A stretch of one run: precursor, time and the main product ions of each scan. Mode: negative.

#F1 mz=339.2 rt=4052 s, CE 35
  (109.0,2)
  (171.1,3)
  (183.0,25)
  (184.2,3)
  (197.2,6)
  (211.0,1)
  (212.5,2)
  (225.1,1)
  (244.2,2)
  (251.4,2)
  (259.4,3)
  (269.5,2)
  (271.3,2)
  (280.9,1)
  (293.1,2)
  (301.2,1)
  (303.3,3)
  (311.3,1)
  (321.3,100)
  (322.2,8)
  (323.3,12)
  (339.3,2)

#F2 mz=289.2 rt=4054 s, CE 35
  (271.2,100)
  (272.2,1)
  (273.1,3)

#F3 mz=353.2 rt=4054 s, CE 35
  (152.9,1)
  (179.0,1)
  (203.5,2)
  (241.1,2)
  (253.3,1)
  (257.3,3)
  (259.2,3)
  (265.5,2)
  (271.3,2)
  (281.2,3)
  (283.1,2)
  (285.3,1)
  (307.2,4)
  (309.3,4)
  (311.2,1)
  (317.2,5)
  (319.2,1)
  (335.2,100)
  (336.1,3)
  (337.3,14)

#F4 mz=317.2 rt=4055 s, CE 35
  (147.0,4)
  (249.3,2)
  (255.2,2)
  (271.1,3)
  (273.1,5)
  (283.2,2)
  (299.3,100)
  (300.0,2)
  (301.2,3)

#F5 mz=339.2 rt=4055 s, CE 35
  (170.5,3)
  (183.1,33)
  (184.0,3)
  (185.1,2)
  (212.2,3)
  (215.2,1)
  (237.2,1)
  (248.9,3)
  (253.3,1)
  (254.3,3)
  (277.2,4)
  (281.3,2)
  (284.5,5)
  (293.0,9)
  (295.1,9)
  (295.9,2)
  (297.3,4)
  (303.3,9)
  (311.4,4)
  (321.2,100)
  (322.3,4)
  (323.3,18)

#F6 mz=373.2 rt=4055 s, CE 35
  (183.3,1)
  (221.1,1)
  (235.4,1)
  (243.2,3)
  (271.1,2)
  (273.2,3)
  (283.5,2)
  (299.3,1)
  (311.3,2)
  (315.4,2)
  (327.2,11)
  (329.4,10)
  (330.0,2)
  (337.3,14)
  (338.1,2)
  (338.8,6)
  (339.5,3)
  (341.5,5)
  (342.7,2)
  (355.2,91)
  (357.1,100)
  (373.0,3)

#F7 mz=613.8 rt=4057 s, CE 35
  (213.0,24)
  (264.1,25)
  (293.1,26)
  (418.1,22)
  (423.2,26)
  (472.0,53)
  (483.9,20)
  (517.2,30)
  (521.2,17)
  (545.0,35)
  (545.8,33)
  (546.5,23)
  (553.0,23)
  (555.2,34)
  (567.1,64)
  (568.0,86)
  (569.5,100)
  (577.9,59)
  (595.1,17)
  (596.2,37)
  (604.5,90)
  (613.6,53)

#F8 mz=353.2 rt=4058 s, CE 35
  (135.2,2)
  (155.2,2)
  (183.2,1)
  (235.4,1)
  (241.5,3)
  (255.1,1)
  (259.4,4)
  (269.4,1)
  (275.2,1)
  (279.4,1)
  (291.3,2)
  (295.0,2)
  (297.5,2)
  (307.0,4)
  (308.3,2)
  (309.5,3)
  (311.3,1)
  (317.3,2)
  (325.2,2)
  (335.3,100)
  (336.2,1)
  (337.3,19)

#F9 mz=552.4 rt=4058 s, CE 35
  (204.0,10)
  (221.9,49)
  (267.2,14)
  (269.4,9)
  (271.0,7)
  (454.0,34)
  (456.0,100)
  (460.1,15)
  (467.7,15)
  (468.5,5)
  (484.1,29)
  (486.3,19)
  (493.9,18)
  (504.5,14)
  (506.1,67)
  (507.0,9)
  (507.9,32)
  (514.2,33)
  (515.7,50)
  (522.7,9)
  (534.4,89)
  (537.1,9)

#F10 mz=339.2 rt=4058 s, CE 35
  (183.1,25)
  (184.0,5)
  (197.0,3)
  (209.0,1)
  (215.0,2)
  (239.4,2)
  (241.1,2)
  (251.1,4)
  (253.0,2)
  (254.2,2)
  (261.0,3)
  (267.1,1)
  (280.0,2)
  (293.1,4)
  (295.1,11)
  (295.8,2)
  (303.2,4)
  (321.3,100)
  (322.1,9)
  (323.1,16)
  (323.8,2)
  (339.5,5)

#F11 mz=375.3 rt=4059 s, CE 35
  (131.3,3)
  (184.9,8)
  (199.8,6)
  (205.1,5)
  (209.1,8)
  (210.9,4)
  (213.3,3)
  (259.2,4)
  (313.6,7)
  (316.0,3)
  (317.3,10)
  (325.4,6)
  (329.0,5)
  (331.0,10)
  (332.1,6)
  (339.2,4)
  (343.4,6)
  (354.9,4)
  (356.0,3)
  (357.2,100)
  (358.4,6)
  (359.1,84)

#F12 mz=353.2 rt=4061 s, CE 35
  (215.4,1)
  (225.1,4)
  (229.0,1)
  (257.2,4)
  (259.1,7)
  (269.2,2)
  (271.3,2)
  (277.4,2)
  (281.3,1)
  (283.3,2)
  (285.1,2)
  (295.4,4)
  (306.9,2)
  (309.1,8)
  (311.5,2)
  (315.4,1)
  (317.3,8)
  (335.2,100)
  (336.3,3)
  (337.4,11)

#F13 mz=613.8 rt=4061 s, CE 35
  (270.0,13)
  (293.4,21)
  (336.6,32)
  (344.7,37)
  (381.4,26)
  (388.2,22)
  (422.1,22)
  (435.1,29)
  (510.9,34)
  (518.2,16)
  (523.9,18)
  (531.3,18)
  (533.2,21)
  (538.7,12)
  (567.4,82)
  (568.2,31)
  (576.9,100)
  (578.2,15)
  (595.2,68)
  (596.6,51)
  (604.3,26)
  (613.4,13)

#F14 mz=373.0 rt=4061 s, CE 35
  (127.0,1)
  (151.0,1)
  (227.1,1)
  (232.3,2)
  (245.4,2)
  (258.4,1)
  (259.2,1)
  (301.2,1)
  (313.2,1)
  (313.9,1)
  (317.3,2)
  (327.2,11)
  (329.1,4)
  (330.0,2)
  (337.2,3)
  (338.2,2)
  (354.4,16)
  (355.3,35)
  (357.1,100)

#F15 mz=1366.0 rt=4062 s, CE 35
  (1343.5,100)

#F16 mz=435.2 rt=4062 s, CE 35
  (181.3,9)
  (285.0,11)
  (287.2,35)
  (292.9,23)
  (305.1,45)
  (311.4,24)
  (335.2,13)
  (339.0,19)
  (341.4,30)
  (345.9,28)
  (352.1,12)
  (353.4,13)
  (366.9,8)
  (371.5,25)
  (373.1,15)
  (388.2,8)
  (389.2,27)
  (391.2,30)
  (399.4,100)
  (400.7,10)
  (417.0,36)
  (418.1,21)

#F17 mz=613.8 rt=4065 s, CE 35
  (301.1,12)
  (311.3,14)
  (312.1,21)
  (358.8,12)
  (483.6,16)
  (492.3,15)
  (525.9,12)
  (528.2,32)
  (530.3,13)
  (532.3,29)
  (539.1,21)
  (546.1,12)
  (549.0,25)
  (567.2,64)
  (568.0,60)
  (570.0,13)
  (578.3,38)
  (584.5,9)
  (595.3,100)
  (596.3,18)
  (598.3,18)
  (603.9,28)

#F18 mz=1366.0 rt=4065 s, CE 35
  (1099.7,100)
  (1206.2,67)

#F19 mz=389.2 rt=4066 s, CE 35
  (129.2,3)
  (157.0,3)
  (159.1,8)
  (162.9,4)
  (207.3,4)
  (247.0,8)
  (261.2,15)
  (275.3,9)
  (291.3,3)
  (293.2,7)
  (315.1,10)
  (321.0,3)
  (325.4,3)
  (331.1,7)
  (343.1,27)
  (345.2,10)
  (353.4,19)
  (355.3,4)
  (371.3,100)
  (372.1,8)
  (373.8,6)
  (375.0,3)

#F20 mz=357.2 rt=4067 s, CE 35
  (215.0,3)
  (237.3,4)
  (243.3,3)
  (257.1,3)
  (266.1,3)
  (267.2,3)
  (283.3,2)
  (285.3,2)
  (293.3,3)
  (295.0,4)
  (299.2,2)
  (311.3,3)
  (313.3,7)
  (315.3,3)
  (321.3,4)
  (323.2,10)
  (325.3,3)
  (329.1,3)
  (339.3,100)
  (340.2,2)
  (341.2,19)
  (342.8,2)

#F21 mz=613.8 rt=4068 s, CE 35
  (267.3,12)
  (297.6,9)
  (358.1,15)
  (367.0,17)
  (387.4,12)
  (414.1,30)
  (476.3,22)
  (513.1,19)
  (523.7,11)
  (528.4,19)
  (529.3,26)
  (534.2,18)
  (545.9,12)
  (550.9,9)
  (551.8,29)
  (554.5,9)
  (557.9,12)
  (567.1,100)
  (569.2,68)
  (570.6,9)
  (595.2,34)
  (596.3,34)

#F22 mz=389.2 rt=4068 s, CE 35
  (134.9,4)
  (191.2,5)
  (233.3,4)
  (243.0,4)
  (261.3,7)
  (289.3,6)
  (292.9,6)
  (299.7,4)
  (300.9,15)
  (327.3,10)
  (339.4,7)
  (343.1,29)
  (344.9,22)
  (345.7,6)
  (347.2,15)
  (353.3,21)
  (357.2,8)
  (359.2,6)
  (361.2,4)
  (371.3,100)
  (372.2,8)
  (374.8,5)

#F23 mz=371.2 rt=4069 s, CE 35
  (172.7,2)
  (201.2,1)
  (213.9,1)
  (215.0,2)
  (229.2,2)
  (233.2,5)
  (277.3,3)
  (283.3,5)
  (309.6,3)
  (313.0,1)
  (319.1,1)
  (325.3,8)
  (327.1,3)
  (334.3,1)
  (335.3,6)
  (337.3,3)
  (339.6,2)
  (353.3,100)
  (367.3,1)

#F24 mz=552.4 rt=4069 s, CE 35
  (178.0,10)
  (203.8,19)
  (220.0,28)
  (222.0,100)
  (307.6,11)
  (391.2,17)
  (436.9,10)
  (442.6,26)
  (454.3,10)
  (456.3,29)
  (464.1,17)
  (467.6,20)
  (478.0,12)
  (490.0,17)
  (491.0,13)
  (507.3,57)
  (508.6,19)
  (516.3,49)
  (527.6,12)
  (534.2,46)
  (535.1,65)
  (537.1,20)

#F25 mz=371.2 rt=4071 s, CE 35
  (159.0,2)
  (181.1,1)
  (185.0,2)
  (198.8,2)
  (229.3,1)
  (233.2,6)
  (243.2,1)
  (245.2,4)
  (271.1,1)
  (277.1,3)
  (297.4,2)
  (302.9,1)
  (309.7,1)
  (311.0,2)
  (317.3,1)
  (325.1,5)
  (327.3,6)
  (335.3,15)
  (337.3,1)
  (353.3,100)
  (355.1,8)

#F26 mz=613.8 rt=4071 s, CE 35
  (279.9,11)
  (285.4,10)
  (339.2,9)
  (378.4,15)
  (427.3,8)
  (461.1,14)
  (469.5,16)
  (484.4,10)
  (506.4,11)
  (516.3,24)
  (518.3,28)
  (520.3,17)
  (539.7,14)
  (545.4,31)
  (551.4,31)
  (567.1,38)
  (568.4,32)
  (595.1,100)
  (596.2,9)
  (603.9,34)
  (610.7,8)
  (613.6,15)

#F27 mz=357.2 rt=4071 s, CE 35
  (243.2,2)
  (257.3,2)
  (269.1,1)
  (271.2,2)
  (283.3,2)
  (285.3,2)
  (289.1,1)
  (299.2,5)
  (307.6,2)
  (311.2,10)
  (313.2,5)
  (318.9,3)
  (321.4,2)
  (323.4,11)
  (327.9,2)
  (339.3,100)
  (341.2,20)
  (342.0,3)

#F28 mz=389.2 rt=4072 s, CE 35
  (169.0,6)
  (219.0,4)
  (227.2,2)
  (241.1,8)
  (249.2,8)
  (261.3,4)
  (275.1,7)
  (291.2,3)
  (301.2,13)
  (308.4,15)
  (317.2,4)
  (327.0,8)
  (343.3,20)
  (344.6,8)
  (347.5,5)
  (353.4,18)
  (354.1,6)
  (355.3,3)
  (371.2,100)
  (373.1,5)
  (376.6,5)
  (380.8,9)

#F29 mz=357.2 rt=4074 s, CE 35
  (155.2,2)
  (199.1,2)
  (213.0,3)
  (229.3,2)
  (243.2,3)
  (255.3,2)
  (267.7,3)
  (271.3,1)
  (273.4,1)
  (283.3,2)
  (285.5,5)
  (295.6,4)
  (310.3,2)
  (311.0,7)
  (313.2,4)
  (315.2,2)
  (321.6,5)
  (323.3,8)
  (328.9,2)
  (339.4,100)
  (341.2,21)
  (342.2,4)

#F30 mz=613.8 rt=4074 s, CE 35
  (217.1,13)
  (274.7,11)
  (281.3,32)
  (342.3,11)
  (353.3,11)
  (370.3,23)
  (387.2,14)
  (457.2,16)
  (486.3,15)
  (503.2,12)
  (528.1,19)
  (532.2,48)
  (542.6,12)
  (552.3,22)
  (553.2,28)
  (566.9,100)
  (568.0,12)
  (569.4,23)
  (571.0,14)
  (578.3,52)
  (595.0,49)
  (596.1,24)

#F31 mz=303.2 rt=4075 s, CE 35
  (241.3,1)
  (275.4,2)
  (285.2,100)
  (285.9,1)
  (287.3,3)

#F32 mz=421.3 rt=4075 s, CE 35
  (210.9,13)
  (241.5,17)
  (261.2,11)
  (281.6,11)
  (283.1,10)
  (287.3,11)
  (307.3,12)
  (328.3,16)
  (339.2,36)
  (343.4,12)
  (349.0,26)
  (357.4,100)
  (359.3,23)
  (363.2,9)
  (374.3,33)
  (375.1,15)
  (377.0,36)
  (386.4,33)
  (387.4,14)
  (391.9,31)
  (403.2,41)
  (404.2,39)

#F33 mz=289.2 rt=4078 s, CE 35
  (271.2,100)
  (273.2,3)

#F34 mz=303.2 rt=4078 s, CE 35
  (241.3,2)
  (259.1,1)
  (267.0,1)
  (285.3,100)
  (287.2,3)

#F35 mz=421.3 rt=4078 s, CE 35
  (176.1,5)
  (283.1,7)
  (291.2,25)
  (313.3,8)
  (323.2,10)
  (325.7,5)
  (339.7,16)
  (341.2,21)
  (350.5,3)
  (353.4,6)
  (357.3,24)
  (359.2,17)
  (374.9,100)
  (375.9,15)
  (377.1,36)
  (378.0,11)
  (383.1,29)
  (385.2,20)
  (393.0,6)
  (403.2,70)
  (404.2,25)
  (412.1,3)

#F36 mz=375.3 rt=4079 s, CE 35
  (126.8,5)
  (183.0,3)
  (215.4,4)
  (217.1,12)
  (227.3,5)
  (233.3,3)
  (257.2,3)
  (263.4,4)
  (278.5,6)
  (300.9,3)
  (313.3,7)
  (315.3,11)
  (329.1,11)
  (331.2,3)
  (338.3,3)
  (339.2,15)
  (341.4,11)
  (343.5,24)
  (347.5,7)
  (356.6,5)
  (357.3,100)
  (358.9,74)

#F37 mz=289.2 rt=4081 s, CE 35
  (271.2,100)
  (273.1,3)

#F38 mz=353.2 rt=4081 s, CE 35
  (142.9,1)
  (201.0,2)
  (209.0,1)
  (215.1,2)
  (229.4,1)
  (241.1,2)
  (257.3,2)
  (259.3,12)
  (263.0,3)
  (283.2,2)
  (285.3,4)
  (305.2,1)
  (307.4,4)
  (309.3,7)
  (311.2,4)
  (314.8,1)
  (317.4,4)
  (319.2,1)
  (324.1,2)
  (335.3,100)
  (336.2,5)
  (337.3,18)

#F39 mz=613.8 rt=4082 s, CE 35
  (332.3,26)
  (358.4,16)
  (415.4,10)
  (425.4,13)
  (442.6,31)
  (469.1,9)
  (472.5,11)
  (480.8,8)
  (494.0,12)
  (505.4,10)
  (509.6,33)
  (518.3,36)
  (539.4,11)
  (567.1,99)
  (568.1,100)
  (569.1,20)
  (570.3,33)
  (577.2,22)
  (595.3,73)
  (595.9,40)
  (598.4,64)
  (599.3,11)

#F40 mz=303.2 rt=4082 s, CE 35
  (97.0,1)
  (177.0,1)
  (241.1,2)
  (267.3,1)
  (285.3,100)
  (287.4,2)

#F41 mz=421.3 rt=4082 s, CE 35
  (145.2,8)
  (165.1,10)
  (228.9,9)
  (257.3,7)
  (271.7,12)
  (299.3,7)
  (306.1,6)
  (325.3,35)
  (333.2,8)
  (339.3,20)
  (341.2,16)
  (357.3,53)
  (374.8,7)
  (375.4,29)
  (376.3,12)
  (376.9,13)
  (380.2,8)
  (383.2,13)
  (385.6,11)
  (403.2,100)
  (404.1,24)
  (405.2,11)

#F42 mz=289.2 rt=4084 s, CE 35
  (245.2,1)
  (271.2,100)
  (273.1,2)

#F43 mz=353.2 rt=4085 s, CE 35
  (180.4,2)
  (183.2,1)
  (241.2,2)
  (255.3,1)
  (257.4,3)
  (259.3,2)
  (267.1,1)
  (282.2,1)
  (283.4,3)
  (289.2,1)
  (293.3,2)
  (309.2,7)
  (310.3,1)
  (315.9,3)
  (316.9,2)
  (317.5,5)
  (319.3,2)
  (335.2,100)
  (336.1,1)
  (337.3,11)

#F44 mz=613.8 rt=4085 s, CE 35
  (267.1,24)
  (275.8,42)
  (283.3,48)
  (327.5,44)
  (389.6,40)
  (414.2,17)
  (423.5,47)
  (494.9,34)
  (500.3,35)
  (506.3,26)
  (525.2,77)
  (536.6,24)
  (544.7,33)
  (545.9,33)
  (564.9,17)
  (567.8,100)
  (571.2,48)
  (577.3,15)
  (578.1,59)
  (587.3,73)
  (595.3,29)
  (596.3,52)

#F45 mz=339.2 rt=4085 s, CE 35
  (183.0,22)
  (187.2,1)
  (197.1,2)
  (198.0,3)
  (198.8,1)
  (200.2,1)
  (211.1,2)
  (271.3,2)
  (275.2,2)
  (278.9,1)
  (295.3,7)
  (297.3,1)
  (303.1,3)
  (303.8,1)
  (309.3,3)
  (311.3,2)
  (321.2,100)
  (322.2,3)
  (323.3,10)
  (339.3,5)

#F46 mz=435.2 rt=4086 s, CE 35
  (145.1,14)
  (215.1,10)
  (261.2,10)
  (282.7,23)
  (304.8,11)
  (319.1,19)
  (323.1,19)
  (349.9,11)
  (351.3,16)
  (353.3,33)
  (371.2,11)
  (372.2,8)
  (374.2,8)
  (389.1,100)
  (391.0,24)
  (399.1,48)
  (400.2,39)
  (417.1,45)
  (418.1,25)
  (420.3,19)
  (425.6,10)
  (435.6,8)

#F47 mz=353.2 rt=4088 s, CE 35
  (129.0,1)
  (215.4,1)
  (257.6,2)
  (259.3,8)
  (285.1,1)
  (295.0,1)
  (307.3,1)
  (309.3,7)
  (311.4,1)
  (317.5,4)
  (319.1,3)
  (323.3,1)
  (325.3,2)
  (327.3,1)
  (335.3,100)
  (337.1,17)
  (337.7,1)

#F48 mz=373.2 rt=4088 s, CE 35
  (206.8,3)
  (209.2,1)
  (241.3,3)
  (255.4,6)
  (257.2,2)
  (259.3,1)
  (269.2,2)
  (294.4,3)
  (309.1,1)
  (311.4,9)
  (315.3,3)
  (327.2,9)
  (328.1,4)
  (329.3,5)
  (337.2,18)
  (338.0,3)
  (339.4,1)
  (341.2,3)
  (344.9,3)
  (355.4,100)
  (356.3,5)
  (357.2,10)

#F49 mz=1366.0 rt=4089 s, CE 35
  (1324.4,45)
  (1338.1,100)

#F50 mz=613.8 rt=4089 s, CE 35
  (181.9,19)
  (299.9,15)
  (411.0,13)
  (438.3,17)
  (467.2,10)
  (507.1,20)
  (509.3,16)
  (514.9,26)
  (529.1,11)
  (533.7,10)
  (546.3,60)
  (547.0,20)
  (551.6,22)
  (553.0,58)
  (567.8,38)
  (569.2,67)
  (581.2,48)
  (586.7,23)
  (592.2,16)
  (594.5,75)
  (595.1,14)
  (596.4,100)

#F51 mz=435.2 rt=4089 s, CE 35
  (203.0,15)
  (222.2,13)
  (237.2,11)
  (257.4,13)
  (285.3,7)
  (294.9,8)
  (304.9,20)
  (313.0,22)
  (337.3,10)
  (345.0,7)
  (347.0,5)
  (351.2,16)
  (353.4,7)
  (355.3,14)
  (371.3,7)
  (377.7,15)
  (387.3,7)
  (389.2,55)
  (391.5,9)
  (401.4,5)
  (417.1,100)
  (426.0,13)

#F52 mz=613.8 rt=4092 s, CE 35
  (241.1,22)
  (327.3,25)
  (350.3,14)
  (393.8,14)
  (397.1,39)
  (428.7,18)
  (438.4,16)
  (441.4,19)
  (468.3,37)
  (482.2,100)
  (501.3,29)
  (517.0,32)
  (538.8,51)
  (540.1,15)
  (555.4,23)
  (556.6,24)
  (567.0,53)
  (567.6,55)
  (568.9,45)
  (577.3,26)
  (595.3,45)
  (596.2,39)

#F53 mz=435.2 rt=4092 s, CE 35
  (136.8,11)
  (190.2,11)
  (259.1,15)
  (267.0,10)
  (278.1,14)
  (279.1,23)
  (313.2,27)
  (323.2,13)
  (327.9,10)
  (350.5,10)
  (353.3,26)
  (371.5,14)
  (372.9,12)
  (388.0,23)
  (389.0,43)
  (390.5,14)
  (391.2,18)
  (392.0,10)
  (397.4,17)
  (399.1,17)
  (407.6,15)
  (417.1,100)

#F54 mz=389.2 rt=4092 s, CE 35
  (131.1,6)
  (171.2,6)
  (173.3,8)
  (233.3,12)
  (289.6,10)
  (293.1,12)
  (294.0,8)
  (302.2,8)
  (303.9,10)
  (316.8,13)
  (327.4,18)
  (335.5,18)
  (343.0,22)
  (344.7,12)
  (345.4,8)
  (351.1,15)
  (353.4,19)
  (355.4,6)
  (363.0,6)
  (371.3,100)
  (372.3,11)
  (374.0,12)

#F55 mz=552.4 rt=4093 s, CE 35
  (201.9,12)
  (204.6,17)
  (221.9,57)
  (318.0,16)
  (336.1,14)
  (341.0,11)
  (370.1,11)
  (427.0,25)
  (456.3,100)
  (457.1,10)
  (490.2,11)
  (498.4,40)
  (505.5,14)
  (506.1,54)
  (507.0,11)
  (510.7,10)
  (514.3,51)
  (516.1,54)
  (517.6,15)
  (533.8,24)
  (534.6,28)
  (535.4,10)

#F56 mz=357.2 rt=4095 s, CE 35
  (215.3,2)
  (259.4,1)
  (263.7,1)
  (269.1,3)
  (271.2,6)
  (285.3,4)
  (297.2,3)
  (311.0,6)
  (311.8,2)
  (313.2,3)
  (313.9,2)
  (321.2,3)
  (323.2,9)
  (324.9,1)
  (339.2,100)
  (340.0,3)
  (341.3,18)
  (348.7,2)

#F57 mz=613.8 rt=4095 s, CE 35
  (341.0,29)
  (356.9,8)
  (359.5,17)
  (381.3,10)
  (464.4,36)
  (467.7,10)
  (481.7,14)
  (485.6,11)
  (507.6,15)
  (517.4,27)
  (545.2,20)
  (546.2,9)
  (567.2,41)
  (568.3,27)
  (569.3,19)
  (570.8,20)
  (577.6,21)
  (585.6,13)
  (591.5,11)
  (595.6,58)
  (596.3,100)
  (600.1,35)

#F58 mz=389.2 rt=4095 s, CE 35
  (129.2,5)
  (187.0,6)
  (255.2,9)
  (261.3,13)
  (263.1,17)
  (277.4,7)
  (283.2,5)
  (289.4,12)
  (293.0,9)
  (297.4,10)
  (325.0,6)
  (327.4,6)
  (335.5,11)
  (343.3,26)
  (345.4,14)
  (346.3,9)
  (353.2,21)
  (359.2,8)
  (370.3,11)
  (371.2,100)
  (373.4,9)
  (389.4,11)

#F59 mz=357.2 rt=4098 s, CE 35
  (165.8,1)
  (187.1,2)
  (199.2,1)
  (201.2,3)
  (253.2,2)
  (257.2,3)
  (263.4,2)
  (271.4,6)
  (283.2,1)
  (295.4,5)
  (297.1,3)
  (299.2,3)
  (311.1,8)
  (313.3,8)
  (315.0,2)
  (321.4,2)
  (323.2,8)
  (339.2,100)
  (339.9,3)
  (341.3,17)

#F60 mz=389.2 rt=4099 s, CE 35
  (173.1,5)
  (219.3,7)
  (227.5,14)
  (233.3,6)
  (255.3,7)
  (261.2,5)
  (293.0,15)
  (315.3,5)
  (321.1,13)
  (327.3,7)
  (329.6,5)
  (333.4,5)
  (343.2,15)
  (345.5,8)
  (353.4,9)
  (354.6,5)
  (360.8,5)
  (371.3,100)
  (372.3,7)
  (373.5,5)
  (380.0,13)
  (383.2,4)

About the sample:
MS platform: LTQ-FT (Thermo Fisher Scientific)
Run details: blank or medium control
Study: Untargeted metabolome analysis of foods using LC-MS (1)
